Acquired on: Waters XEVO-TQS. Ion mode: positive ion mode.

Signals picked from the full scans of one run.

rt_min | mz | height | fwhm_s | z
0.25 | 130.031 | 5.3e7 | 8 | -
0.25 | 129.967 | 5.3e7 | 10 | -
0.25 | 129.903 | 5.2e7 | 14 | -
0.25 | 130.159 | 5.1e7 | 14 | -
0.25 | 129.775 | 4.8e7 | 12 | -
0.25 | 130.095 | 4.7e7 | 14 | -
0.25 | 130.223 | 4.6e7 | 12 | -
0.25 | 129.711 | 4.3e7 | 16 | -
0.25 | 130.287 | 4.3e7 | 14 | -
0.25 | 148.026 | 3.6e7 | 20 | -
0.25 | 129.647 | 3.6e7 | 20 | -
0.25 | 147.962 | 3.5e7 | 27 | -
0.25 | 148.154 | 3.5e7 | 22 | -
0.25 | 148.218 | 3.4e7 | 22 | -
0.25 | 130.351 | 3.0e7 | 20 | -
0.29 | 143.928 | 1.3e8 | 6 | -
0.29 | 143.992 | 1.3e8 | 6 | -
0.29 | 143.864 | 1.2e8 | 6 | -
0.29 | 144.184 | 1.1e8 | 6 | -
0.29 | 143.735 | 1.0e8 | 6 | -
0.32 | 144.952 | 1.3e8 | 8 | -
0.32 | 144.888 | 1.3e8 | 8 | -
0.32 | 144.824 | 1.3e8 | 8 | -
0.32 | 103.519 | 1.3e8 | 8 | -
0.32 | 144.760 | 1.2e8 | 8 | -
0.32 | 145.016 | 1.2e8 | 8 | -
0.32 | 144.696 | 1.1e8 | 8 | -
0.32 | 145.080 | 1.1e8 | 8 | -
0.32 | 145.144 | 1.1e8 | 8 | -
0.32 | 144.632 | 1.1e8 | 8 | -
0.32 | 144.568 | 1.1e8 | 8 | -
0.32 | 104.543 | 1.0e8 | 16 | -
0.32 | 145.208 | 9.4e7 | 8 | -
0.32 | 134.066 | 8.4e7 | 6 | -
0.32 | 134.194 | 8.4e7 | 6 | -
0.32 | 134.002 | 8.3e7 | 6 | -
0.32 | 128.622 | 7.9e7 | 6 | -
0.32 | 134.130 | 7.8e7 | 8 | -
0.32 | 133.873 | 7.4e7 | 6 | -
0.32 | 133.938 | 7.3e7 | 6 | -
0.32 | 133.745 | 7.2e7 | 6 | -
0.32 | 145.272 | 7.2e7 | 8 | -
0.32 | 134.258 | 7.2e7 | 6 | -
0.32 | 160.962 | 7.2e7 | 8 | -
0.32 | 160.898 | 7.1e7 | 8 | -
0.32 | 160.642 | 7.0e7 | 10 | -
0.32 | 133.809 | 6.9e7 | 6 | -
0.32 | 160.706 | 6.8e7 | 8 | -
0.32 | 160.770 | 6.8e7 | 8 | -
0.32 | 160.834 | 6.7e7 | 8 | -
0.32 | 160.577 | 6.7e7 | 10 | -
0.32 | 134.322 | 6.6e7 | 6 | -
0.32 | 161.090 | 6.6e7 | 8 | -
0.32 | 133.681 | 6.5e7 | 6 | -
0.32 | 204.122 | 6.5e7 | 12 | -
0.32 | 161.026 | 6.5e7 | 8 | -
0.32 | 134.386 | 5.9e7 | 6 | -
0.32 | 160.513 | 5.9e7 | 8 | -
0.32 | 105.055 | 5.7e7 | 6 | -
0.32 | 161.154 | 5.5e7 | 10 | -
0.32 | 104.927 | 5.5e7 | 6 | -
0.32 | 105.120 | 5.3e7 | 6 | -
0.32 | 104.991 | 5.2e7 | 6 | -
0.32 | 104.863 | 5.1e7 | 6 | -
0.32 | 105.248 | 5.1e7 | 6 | -
0.32 | 105.184 | 5.0e7 | 6 | -
0.32 | 104.799 | 5.0e7 | 6 | -
0.32 | 119.849 | 4.8e7 | 12 | -
0.32 | 120.233 | 4.6e7 | 18 | -
0.32 | 119.913 | 4.6e7 | 14 | -
0.32 | 306.638 | 4.4e7 | 6 | -
0.32 | 104.735 | 4.4e7 | 6 | -
0.32 | 161.218 | 4.4e7 | 8 | -
0.32 | 105.312 | 4.3e7 | 6 | -
0.32 | 306.574 | 4.1e7 | 6 | -
0.32 | 104.671 | 4.0e7 | 10 | -
0.32 | 145.336 | 4.0e7 | 10 | -
0.32 | 105.376 | 3.9e7 | 8 | -
0.32 | 134.450 | 3.9e7 | 6 | -
0.32 | 104.607 | 3.8e7 | 14 | -
0.32 | 158.144 | 3.0e7 | 14 | -
0.32 | 161.282 | 2.9e7 | 8 | -
0.32 | 119.657 | 2.9e7 | 18 | -
0.32 | 158.208 | 2.7e7 | 18 | -
0.32 | 157.952 | 2.7e7 | 12 | -
0.32 | 158.272 | 2.6e7 | 12 | -
0.32 | 157.824 | 2.2e7 | 18 | -
0.32 | 157.888 | 2.2e7 | 16 | -
0.32 | 157.760 | 2.2e7 | 16 | -
0.32 | 157.696 | 2.1e7 | 14 | -
0.32 | 145.400 | 1.8e7 | 12 | -
0.32 | 102.302 | 1.7e7 | 12 | -
0.32 | 147.065 | 1.5e7 | 16 | -
0.36 | 121.578 | 1.1e8 | 37 | -
0.36 | 119.977 | 4.5e7 | 16 | -
0.36 | 120.105 | 4.4e7 | 14 | -
0.36 | 120.041 | 4.1e7 | 20 | -
0.36 | 119.785 | 3.8e7 | 16 | -
0.36 | 120.297 | 3.8e7 | 16 | -
0.36 | 120.169 | 3.8e7 | 16 | -
